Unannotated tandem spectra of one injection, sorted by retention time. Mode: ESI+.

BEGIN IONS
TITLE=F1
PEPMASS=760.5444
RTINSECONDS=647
327.226 2
419.253 5
420.261 3
458.264 2
476.272 12
477.281 2
479.343 1
661.522 2
676.498 2
679.530 2
680.533 1
701.508 43
702.508 21
703.516 4
706.138 3
706.486 4
706.807 2
757.471 12
758.481 5
760.545 100
END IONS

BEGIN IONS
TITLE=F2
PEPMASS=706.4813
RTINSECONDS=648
313.199 1
356.069 1
371.236 1
409.273 1
409.772 1
419.256 1
420.252 1
438.289 1
447.285 1
467.307 2
496.326 1
496.833 1
505.338 1
563.382 1
621.423 1
653.520 1
675.491 2
679.460 1
687.137 1
703.511 4
704.516 1
706.480 100
END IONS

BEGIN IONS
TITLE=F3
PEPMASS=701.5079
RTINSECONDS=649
117.088 6
175.134 5
331.211 6
351.227 7
355.069 6
380.248 12
389.251 13
409.266 16
409.769 8
419.253 29
420.252 9
438.287 20
438.787 6
447.292 10
467.308 14
467.814 10
496.327 20
496.827 7
505.340 5
525.349 9
583.388 6
701.506 100
END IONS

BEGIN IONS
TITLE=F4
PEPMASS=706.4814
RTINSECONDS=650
117.090 1
157.103 1
175.132 1
331.207 1
351.225 1
380.249 1
389.255 1
409.267 1
438.288 2
438.797 1
447.286 1
467.312 1
467.811 1
496.325 1
505.334 1
525.349 1
554.372 1
563.374 1
621.411 1
679.453 1
703.512 1
706.481 100
END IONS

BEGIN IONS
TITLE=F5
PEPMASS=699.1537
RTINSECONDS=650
117.090 40
175.132 30
186.123 27
313.199 28
351.224 24
380.244 52
389.253 39
409.267 59
409.773 25
419.249 74
420.266 29
429.280 26
438.288 100
447.293 75
467.310 93
467.808 38
496.332 48
505.338 26
525.351 39
525.851 41
583.390 26
621.411 24
END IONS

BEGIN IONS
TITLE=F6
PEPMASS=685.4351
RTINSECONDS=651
685.435 100
END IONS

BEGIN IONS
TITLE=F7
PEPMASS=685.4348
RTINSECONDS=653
685.435 100
END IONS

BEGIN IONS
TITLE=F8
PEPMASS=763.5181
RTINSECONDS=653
98.069 4
101.071 100
102.074 7
167.072 4
216.920 3
419.252 6
701.510 29
702.516 19
703.522 3
704.528 3
706.145 17
706.488 18
706.822 12
707.154 7
707.480 5
760.544 15
761.474 5
761.542 11
END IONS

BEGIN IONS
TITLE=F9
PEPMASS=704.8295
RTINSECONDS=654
117.090 26
215.146 27
313.199 36
355.073 43
380.246 48
389.254 56
409.264 66
409.772 42
419.256 40
438.286 46
438.788 46
447.291 34
467.809 38
495.263 35
496.331 44
505.339 33
525.346 41
551.330 32
621.419 27
679.462 51
701.512 88
702.514 100
END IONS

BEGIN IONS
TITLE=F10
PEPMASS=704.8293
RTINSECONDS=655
186.123 29
380.248 32
389.252 47
409.265 68
409.772 35
419.252 100
438.288 64
447.293 39
467.809 49
495.263 31
496.327 37
496.830 30
505.330 30
525.349 45
554.369 43
563.374 39
588.537 29
607.386 33
621.415 31
679.465 42
701.517 73
702.513 35
END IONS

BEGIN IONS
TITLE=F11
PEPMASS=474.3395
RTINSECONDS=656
208.043 15
209.050 6
210.050 1
471.327 1
474.339 100
END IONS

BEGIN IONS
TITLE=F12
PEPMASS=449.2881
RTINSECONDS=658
187.037 6
447.281 6
449.287 100
END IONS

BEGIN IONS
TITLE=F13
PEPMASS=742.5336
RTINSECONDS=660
460.211 1
460.279 18
461.284 5
462.282 1
615.499 1
701.509 1
725.499 1
740.501 1
740.847 1
742.534 100
END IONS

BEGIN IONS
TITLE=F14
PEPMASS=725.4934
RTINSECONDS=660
157.103 1
186.124 1
342.724 1
380.246 1
409.262 1
438.282 2
447.295 2
448.298 2
467.309 2
467.820 1
496.329 3
496.839 1
554.378 1
554.868 1
679.461 1
685.435 8
686.438 5
687.442 1
706.145 2
706.481 1
706.842 2
725.493 100
END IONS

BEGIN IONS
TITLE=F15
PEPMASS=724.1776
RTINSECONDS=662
186.128 19
380.254 18
389.250 27
409.263 33
438.288 27
447.287 26
467.307 32
496.827 20
505.339 22
525.350 37
554.375 35
641.511 64
642.531 25
661.454 17
679.463 28
680.466 15
685.435 100
686.439 52
706.487 18
720.545 27
721.566 35
722.560 19
END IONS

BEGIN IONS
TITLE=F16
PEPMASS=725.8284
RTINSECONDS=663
175.133 1
186.123 1
380.247 1
380.745 1
389.251 1
409.267 2
438.289 1
438.791 1
447.293 1
496.336 1
496.830 1
505.334 1
525.351 1
525.859 1
621.426 1
641.509 1
642.510 2
679.456 1
685.438 3
686.440 1
687.438 1
725.829 100
END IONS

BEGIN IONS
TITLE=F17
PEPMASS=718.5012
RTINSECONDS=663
117.094 9
175.134 9
351.227 11
380.251 13
380.747 8
389.253 12
409.263 26
409.765 11
438.287 20
438.787 10
447.296 22
460.276 18
461.288 10
467.310 19
467.814 12
496.329 21
496.828 9
525.347 16
554.370 13
621.413 9
641.513 12
716.519 100
END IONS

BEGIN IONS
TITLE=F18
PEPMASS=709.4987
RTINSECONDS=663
108.085 2
117.090 5
157.126 3
175.133 4
216.926 2
641.511 100
642.513 49
643.518 11
644.511 2
706.143 25
706.481 39
706.815 21
707.152 19
707.276 2
707.477 5
END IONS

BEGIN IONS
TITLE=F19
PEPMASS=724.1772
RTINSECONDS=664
157.124 32
351.223 23
380.249 50
380.747 26
389.260 22
409.268 38
438.284 39
447.293 27
467.309 40
496.331 68
496.828 33
505.339 25
525.340 43
525.853 29
563.377 25
583.392 24
641.510 100
642.509 40
685.432 84
686.442 26
720.595 32
722.585 22
END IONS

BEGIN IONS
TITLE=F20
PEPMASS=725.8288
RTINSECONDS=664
273.185 1
313.197 1
351.231 1
409.266 1
409.767 1
438.289 2
438.788 1
447.290 1
467.307 2
495.319 1
496.327 1
496.834 1
505.331 1
525.357 1
563.369 1
583.391 1
589.492 1
641.512 1
679.464 1
685.439 2
686.433 1
725.829 100
END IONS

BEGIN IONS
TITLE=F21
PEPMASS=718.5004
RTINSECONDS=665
157.121 18
342.217 20
351.226 21
380.244 53
380.747 19
389.249 27
409.267 63
409.768 28
438.287 62
438.785 33
447.291 34
460.280 31
467.305 53
467.807 25
496.329 43
496.832 27
525.351 38
525.853 23
554.371 47
583.389 19
621.421 18
716.519 100
END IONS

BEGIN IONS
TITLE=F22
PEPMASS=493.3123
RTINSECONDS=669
167.999 5
187.034 5
493.313 100
END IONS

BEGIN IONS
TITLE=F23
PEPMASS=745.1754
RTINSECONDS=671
460.279 6
725.489 21
725.823 33
726.160 19
726.503 6
742.532 27
743.535 12
745.178 100
END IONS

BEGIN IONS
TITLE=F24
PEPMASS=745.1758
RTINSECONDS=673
325.210 3
467.311 2
679.458 2
725.496 5
725.831 11
726.487 2
742.527 4
745.177 100
END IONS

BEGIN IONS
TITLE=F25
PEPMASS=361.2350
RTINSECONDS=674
360.229 5
360.358 6
361.149 16
361.235 100
END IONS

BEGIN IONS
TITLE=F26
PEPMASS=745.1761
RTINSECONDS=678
117.092 1
175.135 1
380.244 1
380.744 1
389.248 1
409.265 1
409.774 1
438.286 1
466.309 1
467.303 2
467.812 1
496.328 1
496.824 1
525.351 1
525.844 1
554.370 1
554.873 1
563.382 1
583.899 1
679.459 1
737.496 1
745.177 100
END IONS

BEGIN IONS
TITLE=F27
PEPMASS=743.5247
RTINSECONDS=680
157.104 33
215.145 28
327.227 46
371.244 33
380.244 32
389.250 41
409.262 58
409.764 28
438.289 100
438.786 54
447.293 36
467.309 65
467.818 40
496.334 48
496.831 43
525.346 49
554.372 34
583.388 32
609.476 35
679.456 31
683.500 30
737.506 27
END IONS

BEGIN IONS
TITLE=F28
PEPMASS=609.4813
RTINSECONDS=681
327.227 100
328.231 19
329.232 3
592.564 2
609.481 41
END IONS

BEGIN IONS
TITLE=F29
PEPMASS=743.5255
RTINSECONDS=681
186.123 15
327.228 58
380.243 29
389.255 26
409.271 37
429.276 15
438.284 31
447.294 27
448.296 14
467.311 42
496.328 21
497.328 14
505.346 16
525.354 21
525.851 15
563.379 19
583.886 17
609.479 100
610.488 19
621.426 23
679.459 21
737.506 28
END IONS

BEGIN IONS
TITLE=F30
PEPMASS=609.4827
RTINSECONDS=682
327.227 100
328.231 20
592.561 2
609.482 37
END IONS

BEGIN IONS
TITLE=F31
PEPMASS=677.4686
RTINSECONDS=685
327.228 100
328.229 14
609.482 75
610.483 53
611.490 8
668.752 4
END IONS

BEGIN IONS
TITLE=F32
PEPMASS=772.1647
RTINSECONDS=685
327.222 5
419.254 9
609.482 10
703.525 100
704.528 38
705.540 9
707.426 3
729.526 4
744.846 34
745.174 37
745.513 34
745.843 25
746.173 15
746.518 3
END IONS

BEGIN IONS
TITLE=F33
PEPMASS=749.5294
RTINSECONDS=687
327.232 3
419.257 20
420.259 3
610.481 3
683.504 2
703.432 3
703.524 100
704.528 53
705.534 12
706.534 4
745.179 2
745.509 11
745.846 50
746.181 31
746.519 13
746.852 7
END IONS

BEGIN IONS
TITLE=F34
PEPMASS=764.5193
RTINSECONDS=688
226.953 3
409.266 5
419.253 7
438.293 4
467.806 2
554.869 3
681.561 3
703.524 57
704.527 20
705.525 7
744.844 12
745.178 10
745.499 7
746.183 2
761.506 2
764.524 100
END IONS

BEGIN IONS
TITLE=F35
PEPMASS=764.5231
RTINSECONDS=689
329.242 2
409.268 2
419.260 5
420.254 2
447.294 2
467.327 1
617.508 2
681.543 3
703.526 23
704.530 13
705.533 3
744.844 6
745.180 5
745.511 5
745.843 3
764.524 100
END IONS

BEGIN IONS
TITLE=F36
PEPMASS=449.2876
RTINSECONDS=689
187.037 5
449.287 100
END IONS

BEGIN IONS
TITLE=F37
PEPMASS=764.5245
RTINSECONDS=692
117.092 1
313.193 1
331.211 1
380.243 1
380.747 1
389.254 1
409.265 1
409.765 1
438.291 1
447.297 1
467.309 2
496.331 3
525.347 1
554.373 1
554.872 1
583.384 1
643.523 2
703.549 1
737.498 1
744.836 1
745.844 1
764.522 100
END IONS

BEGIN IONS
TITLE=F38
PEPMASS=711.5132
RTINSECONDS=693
90.975 3
327.222 3
643.526 100
644.528 53
645.530 15
708.161 3
709.159 2
709.986 2
END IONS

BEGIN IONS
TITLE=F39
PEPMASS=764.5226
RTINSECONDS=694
117.090 1
186.125 1
380.251 1
389.252 1
409.268 1
438.288 1
467.305 2
467.810 2
468.311 1
495.322 1
496.334 1
496.840 1
525.347 1
525.851 1
554.375 1
555.377 1
583.395 1
621.417 1
643.517 1
679.456 1
737.504 1
764.523 100
END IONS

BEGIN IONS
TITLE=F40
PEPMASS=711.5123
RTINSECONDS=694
643.525 100
644.529 34
645.530 11
708.157 3
709.150 4
END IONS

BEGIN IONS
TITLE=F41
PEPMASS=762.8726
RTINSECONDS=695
175.134 44
380.241 33
380.743 35
409.267 36
438.292 100
438.787 49
467.315 86
467.812 50
496.330 36
496.835 59
505.343 57
525.848 42
554.369 39
554.875 42
583.395 41
612.412 44
621.422 38
643.525 37
679.462 46
703.511 38
737.498 34
759.473 30
END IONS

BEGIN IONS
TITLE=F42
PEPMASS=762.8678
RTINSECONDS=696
233.175 36
313.198 49
342.220 49
380.243 61
389.251 37
409.270 88
429.279 42
438.290 64
438.788 68
447.298 70
467.319 39
467.811 44
468.307 34
495.325 38
496.325 100
505.334 37
554.367 38
554.871 41
583.401 37
737.503 92
759.110 35
759.468 38
END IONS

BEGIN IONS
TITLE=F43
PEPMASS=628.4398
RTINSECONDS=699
149.048 2
158.963 2
223.062 3
281.053 3
299.071 2
344.132 2
355.073 5
356.073 2
474.347 3
475.341 3
610.428 35
611.431 20
612.436 6
625.390 47
626.398 22
628.439 100
END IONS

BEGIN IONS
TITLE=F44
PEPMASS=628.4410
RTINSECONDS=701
158.964 3
207.035 4
267.001 3
281.053 2
341.017 3
355.067 9
357.064 4
474.338 7
610.359 3
610.429 30
611.431 16
612.435 5
625.327 3
625.393 74
626.310 4
626.396 32
628.439 100
END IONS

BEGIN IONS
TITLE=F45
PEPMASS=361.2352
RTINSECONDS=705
360.356 7
361.150 15
361.235 100
END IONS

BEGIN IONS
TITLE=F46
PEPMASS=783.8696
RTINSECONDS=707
187.036 2
273.183 2
438.291 2
467.310 2
525.363 2
644.519 2
720.989 2
737.525 2
764.534 4
781.192 2
782.190 2
783.869 100
END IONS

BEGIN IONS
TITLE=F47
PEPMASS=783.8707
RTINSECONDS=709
157.102 1
215.144 1
226.950 2
409.262 1
438.287 2
467.307 2
467.810 2
487.838 1
496.336 2
525.353 1
525.848 1
554.871 1
583.894 1
612.411 1
670.454 1
679.461 1
737.521 2
764.173 1
781.186 2
781.519 1
782.198 1
783.871 100
END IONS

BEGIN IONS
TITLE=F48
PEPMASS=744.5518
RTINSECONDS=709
226.955 4
460.280 22
744.548 100
END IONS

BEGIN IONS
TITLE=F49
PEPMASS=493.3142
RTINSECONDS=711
493.314 100
END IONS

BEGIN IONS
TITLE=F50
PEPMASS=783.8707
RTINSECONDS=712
226.955 1
371.243 1
380.248 1
389.247 1
390.248 1
408.270 1
409.266 1
438.288 2
438.785 1
447.291 1
467.316 2
496.333 2
496.832 1
554.371 2
583.388 1
603.405 1
612.912 1
621.413 1
679.464 1
781.174 1
782.198 1
783.872 100
END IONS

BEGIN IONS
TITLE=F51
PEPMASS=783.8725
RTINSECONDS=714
81.031 1
187.036 1
244.162 1
351.226 1
380.248 1
380.737 1
389.251 1
409.267 1
438.291 1
438.793 1
447.290 1
467.310 1
496.331 1
496.829 1
525.851 1
553.365 1
554.876 1
612.912 1
679.457 1
781.203 1
782.284 1
783.870 100
END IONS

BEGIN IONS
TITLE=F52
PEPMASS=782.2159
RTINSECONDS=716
175.131 24
186.124 27
233.171 25
380.246 57
389.250 35
409.263 52
409.769 39
438.288 100
447.298 33
467.306 55
496.332 46
525.350 29
525.847 34
554.370 38
555.378 29
583.390 50
583.913 28
679.456 30
698.977 25
737.497 53
777.424 26
778.699 25
END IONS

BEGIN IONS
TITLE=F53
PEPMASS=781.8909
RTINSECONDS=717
87.045 57
175.133 34
226.953 56
233.178 49
380.247 39
389.255 34
409.265 66
438.292 100
447.289 59
467.313 99
467.813 43
495.317 33
496.333 93
525.855 57
554.370 88
583.388 46
621.421 36
670.456 54
679.456 56
680.461 36
737.501 83
END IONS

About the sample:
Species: Homo sapiens
MS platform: maXis
Preparation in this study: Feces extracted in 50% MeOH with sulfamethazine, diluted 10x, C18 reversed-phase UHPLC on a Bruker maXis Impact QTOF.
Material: feces
Method: C18 RP-UHPLC, Bruker maXis Impact
Treatment: with buffer
Extract: 50% methanol
Clinical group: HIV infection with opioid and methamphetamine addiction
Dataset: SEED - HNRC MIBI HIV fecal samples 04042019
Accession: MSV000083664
